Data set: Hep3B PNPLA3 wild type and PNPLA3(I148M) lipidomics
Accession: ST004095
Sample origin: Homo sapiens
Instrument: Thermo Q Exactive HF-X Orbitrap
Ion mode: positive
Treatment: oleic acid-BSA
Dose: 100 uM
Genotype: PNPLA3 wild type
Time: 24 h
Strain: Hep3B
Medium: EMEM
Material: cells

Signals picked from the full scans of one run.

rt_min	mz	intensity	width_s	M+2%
15.23	850.6305	6.5e5	14	-
15.23	630.6193	5.1e5	5	-
15.25	683.5013	5.9e6	5	15
15.25	824.6155	4.3e6	7	-
15.25	730.5745	2.9e6	8	8
15.25	836.6156	2.9e6	8	-
15.25	600.4681	1.2e6	288	-
15.25	806.6058	1.0e6	7	-
15.25	867.6669	9.8e5	35	-
15.25	1164.7986	8.9e5	4	-
15.25	468.3896	7.8e5	225	-
15.25	463.4482	6.6e5	5	-
15.25	1070.7017	6.2e5	4	-
15.25	218.2115	5.8e5	40	-
15.26	826.6801	3.8e6	7	17
15.26	552.5717	3.8e6	6	10
15.26	846.6376	2.7e6	18	-
15.26	828.6477	2.5e6	28	-
15.26	808.6664	1.6e6	6	-
15.26	988.7297	9.0e5	8	-
15.26	311.2579	7.9e5	13	-
15.26	646.6115	5.5e5	6	-
15.29	632.5980	6.8e5	5	-
15.31	688.5875	2.4e6	6	-
15.31	693.5436	2.0e6	5	14
15.31	892.6803	6.9e5	14	-
15.31	671.5607	5.8e5	6	-
15.32	829.6482	1.4e6	23	-
15.32	740.6192	9.5e5	7	-
15.32	709.5179	9.2e5	5	-
15.32	745.5765	6.8e5	6	-
15.34	825.6872	2.1e6	20	-
15.35	745.6566	5.6e6	24	-
15.35	729.6607	2.5e6	25	-
15.35	271.1516	1.0e6	23	-
15.35	759.6737	9.0e5	25	-
15.35	1006.8606	8.3e5	28	-
15.35	217.1047	5.8e5	31	-
15.37	866.6631	1.7e6	47	-
15.37	1027.9129	1.2e6	27	-
15.37	749.6076	7.8e5	6	-
15.37	744.6476	6.2e5	7	-
15.38	669.5432	3.5e6	11	-
15.38	685.5177	1.3e6	12	-
15.40	664.5878	3.4e6	11	-
15.43	780.5905	6.7e6	7	12
15.43	1134.7877	2.2e6	6	37
15.43	946.7193	1.4e6	6	22
15.43	686.5206	6.3e5	10	-
15.43	658.5541	5.4e5	7	-
15.43	1156.7702	5.1e5	6	-
15.45	620.5979	6.3e6	7	10
15.45	602.5874	5.6e6	7	11
15.45	664.6359	1.6e6	7	-
15.45	1325.8675	1.3e6	6	32
15.45	369.3515	8.8e5	48	-
15.46	642.5797	5.9e6	7	11
15.46	810.5995	2.4e6	21	-
15.46	1342.8947	6.5e5	6	35
15.46	1265.8468	6.2e5	6	36
15.48	806.6067	1.1e6	8	-
15.48	634.6135	9.0e5	7	-
15.48	656.5954	5.3e5	6	-
15.49	892.6528	8.0e5	6	-
15.51	578.5874	4.8e6	6	10
15.51	600.5697	1.1e6	6	-
15.51	622.6271	6.7e5	6	-
15.53	616.5641	2.6e6	6	10
15.53	933.2702	2.0e6	7	82
15.53	730.6616	1.1e6	20	-
15.54	594.5820	3.5e6	6	9
15.54	576.5714	3.4e6	6	-
15.54	772.6206	2.4e6	24	-
15.54	707.6066	1.9e6	28	-
15.54	1005.8573	1.2e6	26	-
15.54	631.5273	9.6e5	6	18
15.54	638.6191	7.5e5	6	-
15.54	626.5719	5.7e5	6	-
15.56	647.4590	1.2e6	11	-
15.56	1028.9173	9.0e5	23	-
15.57	760.6935	6.9e5	26	-
15.60	1315.1412	6.9e5	5	-
15.60	742.6829	5.1e5	8	-
15.62	686.6564	4.7e6	11	-
15.62	874.6311	3.3e6	7	20
15.62	801.6774	3.2e6	13	-
15.62	713.6651	1.4e6	10	-
15.62	1054.7073	8.5e5	6	-
15.62	704.6654	6.4e5	4	-
15.63	669.6293	5.2e6	11	-
15.63	1314.2025	3.8e6	4	-
15.63	684.5691	3.5e6	6	14
15.63	649.6608	2.5e6	9	-
15.63	771.6382	1.6e6	7	-
15.63	610.5918	1.6e6	5	-
15.63	972.7343	1.1e6	8	-
15.63	729.6902	7.4e5	5	-
15.63	730.6900	7.3e5	10	-
15.63	1292.2207	6.7e5	4	-
15.63	262.2529	5.6e5	5	-
15.65	822.6362	2.3e6	14	-
15.65	821.6501	1.1e6	15	-
15.65	652.6231	8.6e5	6	-
15.65	798.6374	6.3e5	31	-
15.66	848.6529	6.8e6	15	-
15.66	832.6621	5.2e6	6	20
15.66	792.6712	4.5e6	5	16
15.66	617.5672	6.4e5	7	-
15.68	570.4575	2.1e6	328	-
15.68	1481.2734	1.2e6	4	-
15.68	577.5750	1.1e6	5	-
15.68	671.6368	6.8e5	8	-
15.68	1645.3370	5.2e5	3	-
15.68	870.6334	5.0e5	8	-
15.69	916.6776	1.6e6	16	-
15.69	214.4542	7.3e5	12	-
15.69	659.5136	6.6e5	18	-
15.69	809.5866	5.5e5	59	-
15.70	748.6214	5.3e6	20	12
15.70	813.6137	2.7e6	8	-
15.70	820.5166	2.0e6	9	-
15.70	833.1593	1.2e6	11	-
15.70	813.8267	9.2e5	12	-
15.70	446.8325	8.4e5	10	-
15.70	796.6773	6.8e5	13	-
15.70	814.0973	6.1e5	15	-
15.70	818.6960	5.3e5	14	-
15.72	806.9364	2.8e6	8	-
15.72	903.6530	1.7e6	15	-
15.72	819.6937	1.3e6	12	-
15.72	798.5981	6.2e5	13	-
15.72	456.3480	5.7e5	11	-
15.72	203.6682	5.5e5	14	-
15.73	836.1690	1.5e6	8	-
15.73	807.9288	1.5e6	8	-
15.73	821.5314	1.5e6	7	-
15.73	1648.3448	1.2e6	7	54
15.73	857.7201	1.2e6	11	-
15.73	203.4173	1.0e6	15	-
15.73	971.6407	1.0e6	19	-
15.73	426.3193	9.4e5	9	-
15.73	813.2591	7.8e5	9	-
15.73	716.5519	7.0e5	140	-
15.73	814.1316	6.7e5	8	-
15.75	1626.3642	2.2e6	8	57
15.75	897.6358	1.1e6	13	-
15.75	1242.0050	9.4e5	5	-
15.75	1231.0130	5.6e5	8	-
15.75	688.5862	5.1e5	4	-
15.76	813.5934	3.4e6	11	12
15.76	813.7547	3.0e6	15	-
15.76	939.8470	1.3e6	8	-
15.76	853.6428	1.1e6	18	-
15.76	1232.0197	8.0e5	8	-
15.76	825.1738	7.0e5	9	-
15.76	203.4233	6.8e5	16	-
15.78	659.5965	2.4e6	8	-
15.78	822.5976	2.1e6	7	-
15.78	796.5849	1.8e6	7	-
15.78	633.5804	1.4e6	9	-
15.78	1613.2923	1.2e6	9	70
15.78	1587.2791	8.6e5	11	94
15.78	426.8209	6.9e5	10	-
15.78	813.8766	6.7e5	11	-
15.78	1445.2084	6.3e5	10	-
15.78	820.6950	5.8e5	14	-
15.79	672.5258	9.0e5	135	-
15.79	918.6899	5.1e5	15	-
15.81	782.5674	1.2e6	46	-
15.81	1372.9034	6.5e5	6	-
15.81	1470.2198	6.5e5	5	-
15.81	813.5169	6.3e5	14	-
15.82	1122.7877	5.3e6	6	23
15.82	646.6132	3.8e6	6	-
15.82	848.6153	3.1e6	6	-
15.82	1355.8774	2.2e6	5	31
15.82	668.5922	2.2e6	5	-
15.82	795.6737	1.2e6	16	-
15.82	1139.8115	1.0e6	5	-
15.82	1144.7707	8.7e5	7	-
15.82	1455.2546	7.5e5	5	-
15.82	711.5323	6.7e5	6	-
15.82	690.6499	5.2e5	6	-
15.84	642.5792	6.2e6	5	10
15.84	690.6031	3.1e6	6	17
15.84	664.5874	2.9e6	6	-
15.84	652.5882	1.9e6	7	-
15.84	748.5842	1.8e6	7	-
15.84	657.5433	1.7e6	6	-
15.84	658.5481	1.4e6	5	-
15.84	775.6413	1.4e6	20	-
15.84	664.6354	1.3e6	6	-
15.84	685.5164	7.8e5	6	-
15.84	673.5204	5.8e5	6	-
15.84	1482.2175	5.5e5	5	-
15.84	353.3049	5.1e5	6	-
15.85	784.6661	6.9e6	6	15
15.85	806.6488	2.1e6	6	-
15.85	669.5433	1.9e6	6	-
15.85	695.5588	1.3e6	5	-
15.85	673.5777	6.3e5	5	-
15.87	766.6554	2.0e6	6	22
15.87	626.5713	1.2e6	6	-
15.87	631.5271	1.2e6	9	-
15.87	214.4581	9.6e5	20	-
15.87	339.2891	7.8e5	9	-
15.87	1444.2034	6.5e5	10	-
15.88	872.6406	2.4e6	13	-
15.88	1178.8146	8.0e5	5	-
15.88	812.6673	6.1e5	14	-
15.90	716.6185	5.3e6	6	9
15.90	721.5741	2.6e6	6	-
15.91	838.6297	3.0e6	22	-
15.91	737.5474	1.2e6	5	-
15.91	820.5165	8.1e5	4	-
15.97	824.6523	3.4e6	21	11
15.97	864.6458	2.6e6	17	-
15.97	819.6545	1.4e6	18	-
15.97	877.6477	1.0e6	5	-
15.97	876.6462	9.2e5	8	-
15.97	214.4549	5.7e5	12	-
15.99	839.7003	5.3e6	18	19
15.99	861.6840	6.7e5	16	-
15.99	781.2441	5.9e5	17	-
16.00	794.1735	5.7e5	13	-
16.02	890.6622	5.6e5	20	-
16.02	878.6434	5.2e5	18	-
16.03	845.6719	9.5e5	22	-
16.08	593.5979	3.5e6	11	9
16.08	850.6688	3.2e6	20	17
16.08	868.6787	2.4e6	32	-
16.08	846.6252	2.3e6	13	-
16.08	648.6278	1.1e6	13	-
16.08	672.5687	9.2e5	5	-
16.08	670.6075	5.9e5	5	-
16.08	820.6024	5.4e5	23	-
16.09	616.6031	7.4e6	6	12
16.09	1339.8829	7.0e6	5	36
16.09	790.6309	6.9e6	20	14
16.09	1356.9097	3.7e6	5	31
16.09	892.6790	2.8e6	16	-
16.09	1361.8646	2.7e6	5	30
16.09	678.6507	2.2e6	6	-
16.11	960.7356	5.2e5	6	-
16.12	664.6222	1.2e6	5	-
16.12	646.6123	1.2e6	7	-
16.12	810.6856	1.1e6	4	-
16.12	832.6638	9.8e5	6	-
16.12	615.5802	7.9e5	11	-
16.14	1152.7982	5.5e6	5	28
16.14	1174.7795	7.8e5	5	-
16.15	869.6824	1.3e6	30	-
16.15	716.6204	5.7e5	6	-
16.15	894.6855	5.3e5	18	-
16.17	690.6031	1.2e6	5	25
16.17	695.5587	1.1e6	5	-
16.18	742.6343	8.9e5	4	28
16.18	1162.8183	7.8e5	5	-
16.20	685.5175	5.4e5	5	-
16.21	669.5431	1.7e6	5	-
16.21	664.5877	1.3e6	5	-
16.26	819.6860	1.9e6	11	16
16.27	792.6718	5.6e6	11	21
16.27	797.6263	3.7e6	11	15
16.29	766.6556	2.6e6	9	16
16.29	771.6107	2.0e6	8	-
16.29	630.5796	1.6e6	8	-
16.29	590.5870	1.5e6	11	-
16.29	608.5977	1.5e6	12	-
16.29	813.5981	1.2e6	10	-
16.29	682.6117	1.1e6	5	-
16.29	660.6287	9.4e5	5	-
16.29	493.3887	8.9e5	11	-
16.29	642.6197	7.9e5	5	-
16.29	879.7405	5.5e5	12	-
16.30	980.2783	6.1e6	7	91
16.30	746.6578	2.9e6	29	-
16.30	729.6604	2.8e6	31	-
16.30	1007.2890	9.0e5	7	86
16.32	1027.9127	1.3e6	33	31
16.32	508.5453	1.2e6	6	-
16.32	857.6833	6.5e5	12	-
16.32	707.4909	6.2e5	35	-
16.38	990.7449	1.4e6	8	-
16.38	956.8757	7.8e5	7	-
16.38	866.6631	7.2e5	19	-
16.38	961.8314	5.0e5	8	-
16.39	661.5167	4.5e6	5	17
16.39	939.8486	4.2e6	7	23
16.39	852.6445	1.4e6	7	-
16.41	605.5502	5.9e6	12	11
16.41	313.2735	5.1e6	5	-
16.41	985.8817	2.5e6	134	-
16.41	1177.8304	1.1e6	5	-
16.41	817.7021	1.0e6	19	-
16.41	919.8795	8.7e5	8	-
16.41	623.5612	5.7e5	11	-
16.42	1153.8298	6.1e6	5	32
16.42	1158.7849	3.4e6	6	28
16.42	1289.1575	2.1e6	5	45
16.42	632.6333	1.9e6	6	-
16.42	1118.7921	1.6e6	5	28
16.42	1310.0872	7.3e5	7	-
16.42	512.3009	5.2e5	13	-
16.44	1315.1727	4.0e6	4	41
16.44	649.5767	2.9e6	5	14
16.44	832.6215	2.3e6	7	21
16.44	693.6138	1.4e6	6	-
16.44	1336.1029	1.1e6	5	58
16.44	722.6288	9.3e5	5	-
16.44	352.2456	7.9e5	78	-
16.45	630.6183	2.5e6	5	-
16.45	699.6037	1.9e6	155	-
16.45	684.6118	1.6e6	137	-
16.45	716.6197	8.1e5	10	-
16.45	902.8172	7.6e5	72	-
16.45	214.4581	5.5e5	7	-
16.47	648.6285	3.3e6	5	19
16.47	862.6300	5.4e5	6	-
16.48	798.6818	3.8e6	5	16
16.48	614.5717	3.2e6	5	10
16.48	579.5347	1.5e6	5	-
16.48	780.6710	1.0e6	6	-
16.48	1263.1406	9.0e5	11	39
16.48	537.5355	8.8e5	186	-
16.48	670.6080	7.9e5	5	-
16.50	634.6132	6.8e6	5	17
16.50	616.6027	6.0e6	5	13
16.50	341.3050	5.6e6	6	-
16.50	619.5272	3.3e6	5	11
16.50	656.5952	2.5e6	5	-
16.50	635.5014	9.8e5	5	-
16.50	820.6617	8.0e5	6	-
16.50	965.8637	7.3e5	8	-
16.50	678.6506	6.2e5	5	-
16.50	1216.0654	6.1e5	4	-
16.50	791.6897	5.1e5	16	-
16.51	661.5169	4.5e6	5	-
16.51	1268.0966	4.5e6	7	43
16.51	1242.0812	2.4e6	5	39
16.51	647.5492	1.4e6	5	-
16.55	606.6186	6.3e5	5	-
16.56	732.5899	1.1e6	9	-
16.58	826.6309	9.2e5	7	-
16.61	692.6187	1.9e6	6	-
16.61	697.5740	1.4e6	6	-
16.61	602.5848	6.7e5	5	-
16.62	580.6026	3.6e6	6	11
16.62	758.6060	1.7e6	9	-
16.64	833.7075	6.3e5	8	-
16.64	684.6516	6.0e5	5	-
16.65	686.5848	4.3e6	6	19
16.65	654.6137	3.1e6	7	10
16.65	986.8859	7.2e5	126	-
16.65	777.7796	6.3e5	6	-
16.65	214.4550	6.1e5	7	-
16.65	654.6379	6.0e5	7	-
16.67	1296.2506	4.1e6	5	47
16.67	612.6074	3.7e6	5	16
16.67	676.6712	2.9e6	6	13
16.67	974.7502	2.8e6	5	21
16.67	264.2684	1.9e6	5	-
16.67	1302.2424	1.8e6	5	43
16.67	1280.2557	1.5e6	5	57
16.67	706.6813	1.3e6	5	-
16.67	707.7027	8.6e5	5	-
16.67	856.6783	6.7e5	21	-
16.68	643.8269	5.3e5	5	-
16.70	246.1013	1.2e6	315	-
16.71	808.6212	1.8e6	6	-
16.71	985.9078	1.5e6	4	-
16.73	989.8620	1.7e6	6	26
16.73	838.6305	1.3e6	7	27
16.73	1026.9478	6.6e5	6	-
16.74	947.9112	3.4e6	7	22
16.74	1011.9173	2.3e6	6	31
16.76	823.6665	1.7e6	17	-
16.76	1028.9161	8.8e5	134	-
16.81	739.5711	5.9e5	120	-
16.82	628.5998	3.3e6	6	-
16.82	650.6564	2.0e6	6	13
16.82	838.7124	5.3e5	6	-
16.83	666.6528	3.6e6	6	10
16.83	586.5922	7.2e5	6	-
16.85	674.6453	1.2e6	7	-
16.85	660.5691	1.2e6	6	-
16.85	696.6261	1.1e6	7	-
16.85	1266.2012	7.0e5	5	-
16.87	802.6335	2.5e6	6	-
16.87	656.6338	9.0e5	7	-
16.87	714.6890	6.3e5	6	-
16.88	697.6617	6.4e5	7	-
16.88	671.5593	6.4e5	6	-
16.90	745.6566	5.8e6	189	-
16.91	850.6295	1.3e6	7	17
16.91	1102.8049	9.5e5	9	-
16.93	1055.2979	3.0e6	5	62
16.93	1054.2973	2.8e6	5	-
16.93	744.6480	5.3e5	5	-
16.94	826.6670	5.8e5	48	-
